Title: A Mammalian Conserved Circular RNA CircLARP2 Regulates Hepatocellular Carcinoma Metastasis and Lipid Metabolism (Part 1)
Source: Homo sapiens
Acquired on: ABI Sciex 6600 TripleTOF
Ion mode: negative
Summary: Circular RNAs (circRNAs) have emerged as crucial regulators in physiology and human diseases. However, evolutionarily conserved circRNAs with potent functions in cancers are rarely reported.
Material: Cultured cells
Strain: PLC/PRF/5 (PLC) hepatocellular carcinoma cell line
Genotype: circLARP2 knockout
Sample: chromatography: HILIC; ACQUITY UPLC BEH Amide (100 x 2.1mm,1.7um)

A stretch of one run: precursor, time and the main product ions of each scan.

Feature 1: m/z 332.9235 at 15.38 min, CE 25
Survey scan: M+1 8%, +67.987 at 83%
#peak_mz,INTENSITY
112.9849,1000
174.9555,63
180.9727,87
265.1501,206
300.2438,35
307.0262,43

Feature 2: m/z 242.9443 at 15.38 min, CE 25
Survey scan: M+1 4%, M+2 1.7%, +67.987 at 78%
#peak_mz,INTENSITY
146.9608,264
148.9563,13
174.9559,1000

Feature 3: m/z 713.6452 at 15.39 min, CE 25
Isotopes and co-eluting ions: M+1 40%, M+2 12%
#peak_mz,INTENSITY
147.0502,289
213.9626,1000
340.7152,327
446.2074,361
491.7351,340

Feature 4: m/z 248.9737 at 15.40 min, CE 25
#peak_mz,INTENSITY
112.9849,1000
180.9104,39
180.9726,21
248.9739,804

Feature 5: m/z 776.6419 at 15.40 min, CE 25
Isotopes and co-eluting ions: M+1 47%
#peak_mz,INTENSITY
112.9848,1000
115.8572,48
126.9046,161
171.0035,51
253.2173,373
255.2340,173
281.2513,58
419.4729,62
563.5794,51
585.6682,57
673.6864,55
716.5343,108

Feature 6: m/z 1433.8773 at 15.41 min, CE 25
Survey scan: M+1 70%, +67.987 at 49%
#peak_mz,INTENSITY
152.9957,181
253.2185,1000
280.7619,79
388.0151,81
389.2117,157
519.7238,89
599.9128,87
711.0192,97
713.4238,88
801.4137,280
1319.0883,93
1365.8944,454
1426.5319,82

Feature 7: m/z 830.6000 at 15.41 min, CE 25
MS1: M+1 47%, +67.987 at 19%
#peak_mz,INTENSITY
216.2067,55
281.2498,1000
383.7521,45
770.5661,307
773.6962,55

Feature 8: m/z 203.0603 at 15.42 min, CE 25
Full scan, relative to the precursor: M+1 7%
#peak_mz,INTENSITY
105.0936,14
114.9380,103
115.9201,31
118.9656,108
146.9610,16
156.9986,66
158.9968,45
160.8922,67
161.0129,1000
161.0871,12
175.0655,22
201.0445,25
203.0603,274

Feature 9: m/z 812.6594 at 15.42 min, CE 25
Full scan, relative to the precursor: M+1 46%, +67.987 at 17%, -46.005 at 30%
#peak_mz,INTENSITY
115.9198,73
153.1940,58
255.2318,61
281.2488,158
309.2805,367
365.3440,1000
393.3774,122
812.6564,276

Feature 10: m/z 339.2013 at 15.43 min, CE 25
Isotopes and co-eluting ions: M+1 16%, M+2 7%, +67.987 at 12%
#peak_mz,INTENSITY
85.9910,30
112.9848,41
134.9749,37
202.9635,53
203.9363,65
215.2540,63
215.2749,56
295.7994,34
301.9437,39
339.2003,1000

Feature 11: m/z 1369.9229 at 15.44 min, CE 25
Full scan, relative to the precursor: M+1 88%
#peak_mz,INTENSITY
78.9581,210
79.9642,17
96.9687,24
152.9954,405
253.2180,1000
254.2225,27
279.2340,361
293.8734,19
389.2118,253
406.7769,19
407.2223,97
415.2271,121
425.2516,22
433.2387,63
634.2341,23
636.8524,21
643.4362,148
669.4499,206
669.5596,23
860.1969,22
1369.9346,92

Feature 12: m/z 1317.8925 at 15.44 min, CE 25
#peak_mz,INTENSITY
78.9582,174
134.1197,78
152.9952,460
199.1698,98
215.1313,156
227.2017,373
253.2180,1000
355.3380,80
389.2115,308
407.2202,94
543.8058,83
617.4226,193
643.4379,179
768.8266,87
1317.8810,127

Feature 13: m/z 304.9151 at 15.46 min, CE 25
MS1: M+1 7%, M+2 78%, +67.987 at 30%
#peak_mz,INTENSITY
146.9607,149
174.9559,1000
248.9244,20
276.9205,12
304.9153,34

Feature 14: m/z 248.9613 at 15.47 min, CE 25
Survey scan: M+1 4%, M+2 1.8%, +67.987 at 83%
#peak_mz,INTENSITY
112.9849,1000
180.9109,37
180.9732,22

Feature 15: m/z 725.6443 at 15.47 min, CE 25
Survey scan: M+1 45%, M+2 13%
#peak_mz,INTENSITY
83.9939,927
202.4498,892
301.9468,1000
491.8907,941

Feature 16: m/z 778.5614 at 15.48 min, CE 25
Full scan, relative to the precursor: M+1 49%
#peak_mz,INTENSITY
112.9856,64
126.9044,1000
177.8576,53
255.2340,162
269.9084,60
554.0696,61

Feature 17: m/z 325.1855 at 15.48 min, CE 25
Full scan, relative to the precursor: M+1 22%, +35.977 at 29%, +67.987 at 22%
#peak_mz,INTENSITY
102.9564,19
104.9525,26
146.9604,38
174.9556,19
189.0080,228
202.1677,20
251.2896,19
265.1471,23
279.8578,22
325.1851,1000

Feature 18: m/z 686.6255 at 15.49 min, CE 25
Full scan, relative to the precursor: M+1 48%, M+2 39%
#peak_mz,INTENSITY
79.0503,289
170.1084,466
263.0673,345
278.9151,607
301.9042,1000
548.5001,392

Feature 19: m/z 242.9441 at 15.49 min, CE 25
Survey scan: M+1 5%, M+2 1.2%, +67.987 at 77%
#peak_mz,INTENSITY
146.9607,261
148.9563,14
174.9559,1000
189.0080,11

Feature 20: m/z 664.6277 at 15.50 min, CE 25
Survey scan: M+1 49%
#peak_mz,INTENSITY
79.9582,927
108.9348,1000

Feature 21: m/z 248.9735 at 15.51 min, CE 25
#peak_mz,INTENSITY
112.9849,1000
180.9106,35
180.9732,26
248.9739,875

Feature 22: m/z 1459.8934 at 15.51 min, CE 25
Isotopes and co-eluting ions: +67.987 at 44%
#peak_mz,INTENSITY
152.9958,212
216.7554,111
253.2181,1000
279.2328,385
389.2117,93
801.4163,177
827.4266,133
1391.9069,489

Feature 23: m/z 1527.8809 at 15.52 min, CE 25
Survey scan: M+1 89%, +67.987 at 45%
#peak_mz,INTENSITY
82.0419,135
90.8497,129
98.2196,154
112.9402,135
128.3450,130
129.1256,147
152.9953,164
219.5276,140
221.5742,144
253.2176,1000
279.2336,288
409.4300,170
801.4109,268
827.4211,292
1146.1510,157
1391.8914,477

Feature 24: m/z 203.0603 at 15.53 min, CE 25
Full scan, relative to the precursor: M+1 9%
#peak_mz,INTENSITY
99.9251,20
114.9380,101
115.9201,23
118.9656,97
146.9608,19
156.9994,48
157.0505,17
158.9285,21
158.9973,53
160.8929,54
161.0129,1000
175.0656,24
184.9508,14
201.0443,35
203.0602,295

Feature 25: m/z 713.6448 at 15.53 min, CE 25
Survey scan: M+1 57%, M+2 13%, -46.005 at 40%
#peak_mz,INTENSITY
97.1278,978
284.8265,937
306.1436,1000
401.9254,926
510.2295,961

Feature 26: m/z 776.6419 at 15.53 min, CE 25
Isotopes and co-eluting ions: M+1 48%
#peak_mz,INTENSITY
112.9849,1000
126.9043,58
253.2176,494
255.2329,159
383.8874,58
716.5309,121
749.4493,69

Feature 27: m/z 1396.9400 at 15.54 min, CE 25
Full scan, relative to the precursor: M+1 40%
#peak_mz,INTENSITY
78.9581,340
128.9319,65
150.8600,87
152.9954,620
215.9475,131
245.1617,65
253.2183,926
254.2219,274
279.2336,1000
280.2376,259
389.2119,295
415.2283,259
416.2317,137
433.2389,130
669.4597,155
670.4586,146
695.4761,104
1396.9482,112

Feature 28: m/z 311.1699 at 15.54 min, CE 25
#peak_mz,INTENSITY
146.9608,99
174.9558,1000
223.0399,18
241.0503,17
242.9441,29
267.0307,17
311.1691,243

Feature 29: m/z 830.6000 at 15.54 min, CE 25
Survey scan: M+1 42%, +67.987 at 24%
#peak_mz,INTENSITY
142.1703,54
281.2495,1000
466.1539,57
517.8160,60
586.6716,64
698.9417,64
770.5750,243

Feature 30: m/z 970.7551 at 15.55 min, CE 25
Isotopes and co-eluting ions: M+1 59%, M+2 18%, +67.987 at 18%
#peak_mz,INTENSITY
112.9855,283
114.9585,66
116.0496,76
175.9569,81
281.2494,1000
301.9035,149
309.2815,212
393.3791,130
421.4081,375
910.7250,470

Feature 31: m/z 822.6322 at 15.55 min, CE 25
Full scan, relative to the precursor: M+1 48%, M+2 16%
#peak_mz,INTENSITY
97.0660,107
100.9325,129
115.9200,1000
158.9753,819
481.7724,140
815.4626,113

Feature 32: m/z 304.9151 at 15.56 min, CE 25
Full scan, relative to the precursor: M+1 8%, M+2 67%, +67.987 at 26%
#peak_mz,INTENSITY
146.9607,154
168.9193,11
174.9558,1000
276.9190,15
304.9145,39

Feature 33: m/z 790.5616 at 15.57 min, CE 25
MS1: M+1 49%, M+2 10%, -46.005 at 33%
#peak_mz,INTENSITY
126.9043,1000
255.2335,198
281.2491,166
515.3414,45
730.5726,137

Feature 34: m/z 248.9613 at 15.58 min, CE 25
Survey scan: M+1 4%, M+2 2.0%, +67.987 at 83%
#peak_mz,INTENSITY
112.9849,1000
180.9104,36
180.9730,26

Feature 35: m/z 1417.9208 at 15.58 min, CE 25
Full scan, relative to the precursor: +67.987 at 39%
#peak_mz,INTENSITY
78.9579,94
152.9953,276
228.9484,45
231.9813,41
253.2183,994
279.2340,1000
282.7584,43
329.2195,44
389.2119,170
415.2264,158
801.4146,88
827.4274,301
853.4435,77
1417.9177,515

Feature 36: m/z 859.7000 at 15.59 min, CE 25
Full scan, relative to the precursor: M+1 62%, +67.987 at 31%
#peak_mz,INTENSITY
78.9580,90
125.0107,47
168.0428,220
215.1362,81
255.2330,200
256.2377,97
301.9091,57
367.3588,50
395.3883,77
396.3948,48
398.1734,45
403.9908,39
799.6730,1000
859.7017,67

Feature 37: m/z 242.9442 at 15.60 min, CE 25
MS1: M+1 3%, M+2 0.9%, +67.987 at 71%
#peak_mz,INTENSITY
146.9608,251
148.9564,18
174.9559,1000
189.0079,13

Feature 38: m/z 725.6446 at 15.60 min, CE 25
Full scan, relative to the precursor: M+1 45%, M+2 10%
#peak_mz,INTENSITY
96.8596,876
106.0525,763
157.9109,1000
198.1504,981
227.0846,779
425.5235,883
563.2056,832

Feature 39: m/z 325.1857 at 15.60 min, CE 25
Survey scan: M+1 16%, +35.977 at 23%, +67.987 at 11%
#peak_mz,INTENSITY
94.1248,19
102.0160,22
104.9528,57
144.9033,31
146.9609,40
158.9922,21
189.0080,217
298.3380,24
301.9001,60
321.2371,21
325.1853,1000

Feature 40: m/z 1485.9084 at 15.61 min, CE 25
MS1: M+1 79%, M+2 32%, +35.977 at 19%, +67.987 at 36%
#peak_mz,INTENSITY
76.0080,168
152.9954,307
182.0319,147
253.2174,1000
279.2337,731
304.3655,221
321.2054,158
389.2128,279
461.8276,192
670.1208,185
673.7405,165
827.4244,375
913.2158,170
1017.2628,211
1417.9081,735
